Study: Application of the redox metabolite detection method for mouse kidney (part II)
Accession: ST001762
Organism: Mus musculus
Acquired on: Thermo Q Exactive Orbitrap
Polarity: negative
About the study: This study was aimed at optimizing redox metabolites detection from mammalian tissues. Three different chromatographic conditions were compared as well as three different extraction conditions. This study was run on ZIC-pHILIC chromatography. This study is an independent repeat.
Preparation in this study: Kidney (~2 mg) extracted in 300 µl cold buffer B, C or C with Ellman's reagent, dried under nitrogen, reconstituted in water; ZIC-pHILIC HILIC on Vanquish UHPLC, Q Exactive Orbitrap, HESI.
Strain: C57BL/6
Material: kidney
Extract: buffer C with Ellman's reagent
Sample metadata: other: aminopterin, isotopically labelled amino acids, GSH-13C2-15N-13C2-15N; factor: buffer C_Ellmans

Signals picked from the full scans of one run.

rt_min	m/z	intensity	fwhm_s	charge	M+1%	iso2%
9.37	340.126	2.3e5	12	-	-	-
9.37	460.900	2.2e5	13	-	-	-
9.37	275.125	1.9e5	12	-	-	-
9.37	295.885	1.1e5	12	-	-	-
9.37	265.083	1.1e5	4	-	-	-
9.37	493.052	9.0e4	7	-	-	-
9.37	306.056	7.8e4	3	-	-	-
9.40	91.022	8.8e5	51	-	-	-
9.40	188.104	2.8e5	12	-	-	-
9.40	241.217	1.6e5	9	-	-	-
9.40	860.121	1.5e5	6	-	-	-
9.40	145.051	1.4e5	13	-	-	-
9.40	144.111	1.2e5	22	-	-	-
9.42	684.088	1.6e5	11	1	19	-
9.42	535.026	2.7e5	18	-	-	-
9.42	103.999	2.1e5	60	-	-	-
9.42	232.946	1.8e5	15	-	-	-
9.42	154.062	1.7e5	21	-	-	-
9.42	123.902	1.6e5	15	-	-	-
9.42	237.124	1.5e5	12	-	-	-
9.42	133.087	1.3e5	18	-	-	-
9.42	113.036	1.2e5	7	-	-	-
9.42	205.160	1.2e5	19	-	-	-
9.42	297.883	1.1e5	6	-	-	-
9.42	145.098	9.1e4	10	-	-	-
9.42	358.128	9.1e4	10	-	-	-
9.42	228.099	8.7e4	4	-	-	-
9.42	355.125	8.1e4	7	-	-	-
9.45	100.986	7.8e5	35	-	-	-
9.45	112.988	5.4e5	16	-	-	-
9.45	231.099	3.4e5	14	-	-	-
9.45	341.109	2.6e5	15	1	15	-
9.45	478.069	1.8e5	13	-	-	-
9.45	166.054	1.8e5	34	-	-	-
9.45	197.055	1.6e5	9	-	-	-
9.45	112.986	1.2e5	24	-	-	-
9.45	250.145	1.0e5	4	-	-	-
9.45	204.015	9.7e4	6	-	-	-
9.45	166.023	8.0e4	10	-	-	-
9.47	187.109	3.9e5	15	-	-	-
9.47	185.969	2.2e5	16	-	-	-
9.47	112.999	8.7e4	9	-	-	-
9.50	196.054	4.7e5	18	-	-	-
9.50	458.903	3.4e5	15	1	21	-
9.50	251.052	2.3e5	22	-	-	-
9.50	78.959	2.2e5	4	-	-	-
9.50	223.109	1.4e5	10	-	-	-
9.50	253.217	1.2e5	11	-	-	-
9.50	286.003	8.4e4	15	-	-	-
9.50	389.034	8.1e4	7	-	-	-
9.52	380.062	1.3e5	14	-	-	-
9.52	217.083	6.3e5	13	-	-	-
9.52	186.953	1.3e5	15	-	-	-
9.52	529.086	1.2e5	13	-	-	-
9.52	158.127	1.2e5	12	-	-	-
9.52	267.099	1.1e5	10	-	-	-
9.52	685.136	9.5e4	10	1	41	-
9.52	354.142	8.2e4	11	-	-	-
9.52	370.137	8.0e4	13	-	-	-
9.55	119.035	6.9e5	65	-	-	-
9.55	353.054	6.9e5	14	-	-	-
9.55	278.998	4.7e5	25	-	-	-
9.55	278.947	2.9e5	22	1	22	-
9.55	366.068	2.4e5	16	-	-	-
9.55	293.043	2.1e5	8	-	-	-
9.55	200.056	2.1e5	13	-	-	-
9.55	105.936	1.9e5	18	-	-	-
9.55	166.029	1.7e5	16	-	-	-
9.55	275.951	1.2e5	3	-	-	-
9.55	366.042	1.2e5	7	-	-	-
9.55	376.041	1.2e5	9	1	11	-
9.55	116.960	1.1e5	19	-	-	-
9.55	299.025	1.1e5	7	-	-	-
9.55	663.152	1.0e5	16	1	39	-
9.55	306.083	9.3e4	15	-	-	-
9.55	299.136	8.1e4	13	-	-	-
9.55	506.097	8.0e4	21	-	-	-
9.55	175.088	7.9e4	6	-	-	-
9.55	384.099	7.8e4	4	-	-	-
9.56	261.109	5.7e5	15	-	-	-
9.56	344.060	3.8e5	9	-	-	-
9.57	321.046	2.2e5	17	1	14	-
9.57	356.976	1.6e5	9	-	-	-
9.57	208.020	1.0e5	6	-	-	-
9.57	108.004	9.8e4	10	-	-	-
9.57	374.054	9.3e4	10	-	-	-
9.57	169.087	8.6e4	12	-	-	-
9.57	107.050	8.3e4	9	-	-	-
9.59	322.078	9.2e4	21	-	-	-
9.59	274.950	7.3e5	21	-	-	-
9.59	279.939	3.7e5	17	-	-	-
9.59	350.073	2.6e5	10	-	-	-
9.59	497.162	2.1e5	9	-	-	-
9.59	382.101	1.8e5	13	-	-	-
9.59	354.057	1.2e5	7	-	-	-
9.59	169.031	1.2e5	12	-	-	-
9.59	325.185	1.1e5	6	-	-	-
9.59	286.060	8.2e4	6	-	-	-
9.62	321.131	1.1e6	15	1	16	-
9.62	87.009	1.0e6	15	-	-	-
9.62	146.039	8.7e5	6	-	-	-
9.62	78.959	7.5e5	9	-	-	-
9.62	337.063	3.7e5	9	-	-	-
9.62	130.051	2.4e5	16	-	-	-
9.62	323.062	2.1e5	16	1	4	-
9.62	187.025	1.8e5	12	-	-	-
9.62	264.109	1.7e5	15	-	-	-
9.62	184.002	1.7e5	13	-	-	-
9.62	287.017	1.2e5	10	-	-	-
9.62	415.146	1.2e5	13	-	-	-
9.62	372.971	1.1e5	6	-	-	-
9.62	390.982	9.5e4	9	-	-	-
9.62	246.971	9.5e4	4	-	-	-
9.62	277.057	9.3e4	23	-	-	-
9.62	291.953	8.4e4	7	-	-	-
9.62	443.065	8.3e4	7	-	-	-
9.62	273.942	8.2e4	4	-	-	-
9.62	308.999	7.8e4	7	-	-	-
9.62	360.056	7.8e4	12	-	-	-
9.64	338.073	8.1e5	10	-	-	-
9.64	152.060	3.2e5	15	-	-	-
9.64	161.009	2.0e5	49	-	-	-
9.64	186.026	1.8e5	18	-	-	-
9.64	206.031	1.7e5	21	-	-	-
9.64	142.999	1.3e5	29	-	-	-
9.64	568.111	1.3e5	11	1	14	-
9.64	465.047	1.3e5	9	-	-	-
9.64	146.035	1.3e5	7	-	-	-
9.64	112.999	9.6e4	9	-	-	-
9.64	341.975	9.5e4	15	-	-	-
9.64	250.019	8.3e4	7	-	-	-
9.66	280.020	3.7e5	9	-	-	-
9.67	383.084	7.5e5	9	1	10	-
9.67	147.043	6.3e5	13	-	-	-
9.67	258.038	2.9e5	9	-	-	-
9.67	202.003	2.9e5	16	-	-	-
9.67	188.963	2.4e5	7	-	-	-
9.67	184.961	2.2e5	124	-	-	-
9.67	196.984	2.2e5	164	-	-	-
9.67	320.063	2.2e5	15	-	-	-
9.67	440.155	1.6e5	3	-	-	-
9.67	303.012	1.6e5	13	-	-	-
9.67	254.015	1.2e5	6	-	-	-
9.67	292.068	1.2e5	15	-	-	-
9.67	483.147	8.7e4	9	-	-	-
9.67	224.083	8.4e4	16	-	-	-
9.67	241.145	7.9e4	4	-	-	-
9.69	333.068	1.1e6	32	1	9	27
9.69	183.971	5.1e5	13	-	-	-
9.69	96.977	3.1e5	60	-	-	-
9.69	285.002	2.5e5	12	-	-	-
9.69	381.981	2.4e5	22	-	-	-
9.69	451.087	2.4e5	9	1	19	-
9.69	330.131	2.1e5	10	-	-	-
9.69	201.981	2.0e5	10	-	-	-
9.69	129.056	2.0e5	160	-	-	-
9.69	279.536	1.7e5	6	-	-	-
9.69	522.171	1.6e5	8	-	-	-
9.69	348.023	1.3e5	9	-	-	-
9.69	318.023	1.3e5	6	-	-	-
9.69	430.998	1.2e5	9	-	-	-
9.69	405.066	1.2e5	9	-	-	-
9.69	133.014	1.0e5	24	-	-	-
9.69	419.108	8.4e4	7	-	-	-
9.71	245.971	6.8e5	11	-	-	-
9.71	546.127	4.9e5	10	1	16	-
9.71	406.076	1.3e5	14	-	-	-
9.72	423.030	5.5e5	15	-	-	-
9.72	361.102	4.2e5	6	1	18	-
9.72	236.030	3.8e5	15	-	-	-
9.72	103.059	3.0e5	12	-	-	-
9.72	194.906	2.8e5	15	-	-	-
9.72	326.042	1.8e5	7	-	-	-
9.72	232.083	1.5e5	11	-	-	-
9.72	265.148	1.1e5	14	-	-	-
9.72	276.073	1.1e5	7	-	-	-
9.72	561.113	1.1e5	7	-	-	-
9.72	399.981	1.1e5	3	-	-	-
9.72	275.041	9.8e4	4	-	-	-
9.72	526.040	9.4e4	13	-	-	-
9.72	523.173	9.3e4	4	-	-	-
9.72	136.033	8.9e4	13	-	-	-
9.72	301.966	8.5e4	9	-	-	-
9.72	285.082	8.3e4	4	-	-	-
9.72	251.004	8.1e4	9	1	15	-
9.72	369.004	8.1e4	14	-	-	-
9.74	560.083	4.9e5	10	1	20	-
9.74	313.057	1.4e5	6	-	-	-
9.74	318.096	1.1e6	3	-	-	-
9.74	145.062	9.4e5	6	-	-	-
9.74	104.035	7.3e5	15	-	-	-
9.74	152.989	7.2e5	63	-	-	-
9.74	146.054	3.9e5	15	-	-	-
9.74	344.060	3.7e5	4	-	-	-
9.74	540.053	3.6e5	3	-	-	-
9.74	146.038	3.5e5	16	-	-	-
9.74	265.020	3.5e5	4	-	-	-
9.74	115.040	3.4e5	46	-	-	-
9.74	456.086	3.3e5	4	-	-	-
9.74	628.072	2.4e5	4	-	-	-
